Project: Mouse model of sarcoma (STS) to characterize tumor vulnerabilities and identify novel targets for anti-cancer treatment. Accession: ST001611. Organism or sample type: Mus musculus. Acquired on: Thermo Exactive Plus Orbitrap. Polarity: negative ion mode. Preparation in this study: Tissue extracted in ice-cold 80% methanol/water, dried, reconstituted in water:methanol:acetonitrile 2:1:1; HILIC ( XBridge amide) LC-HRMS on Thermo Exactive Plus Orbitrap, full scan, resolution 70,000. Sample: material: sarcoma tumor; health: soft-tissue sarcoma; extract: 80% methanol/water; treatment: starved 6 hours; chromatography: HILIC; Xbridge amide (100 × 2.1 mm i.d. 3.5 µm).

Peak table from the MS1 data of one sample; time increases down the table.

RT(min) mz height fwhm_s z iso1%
1.41 127.001 5.2e4 22 - -
1.41 215.010 2.7e4 56 - -
1.41 119.035 1.2e4 19 - -
1.41 113.024 1.2e4 19 - -
1.41 117.056 1.0e4 8 - -
1.41 109.029 9.5e3 16 - -
1.43 158.082 9.8e3 22 - -
1.45 87.045 1.9e5 56 1 5
1.45 188.986 1.2e5 11 - -
1.45 321.044 8.4e4 10 - -
1.45 283.110 4.5e4 10 - -
1.45 497.167 2.2e4 8 - -
1.48 489.277 2.5e5 7 1 38
1.48 293.180 1.2e5 8 - -
1.48 367.231 1.2e5 8 - -
1.48 379.156 6.0e4 11 1 14
1.48 79.955 4.9e4 8 - -
1.48 473.282 4.3e4 8 - -
1.48 381.247 3.6e4 8 - -
1.48 255.088 3.1e4 8 - -
1.48 79.517 2.9e4 8 - -
1.48 645.328 2.4e4 10 - -
1.48 170.003 2.3e4 7 - -
1.48 78.045 1.6e4 10 - -
1.48 188.006 1.4e4 10 - -
1.50 637.362 2.9e5 8 1 38
1.50 651.377 2.2e5 8 1 55
1.50 315.137 2.0e5 10 1 16
1.50 93.035 1.8e5 10 - -
1.50 623.346 1.7e5 8 1 43
1.50 665.393 1.5e5 6 1 33
1.50 81.298 1.3e5 8 - -
1.50 77.794 1.3e5 8 - -
1.50 197.026 1.2e5 8 - -
1.50 79.957 1.1e5 8 - -
1.50 609.331 6.8e4 8 1 47
1.50 84.802 5.8e4 8 - -
1.50 195.015 3.6e4 11 - -
1.50 225.057 3.6e4 8 - -
1.50 155.987 1.7e4 6 - -
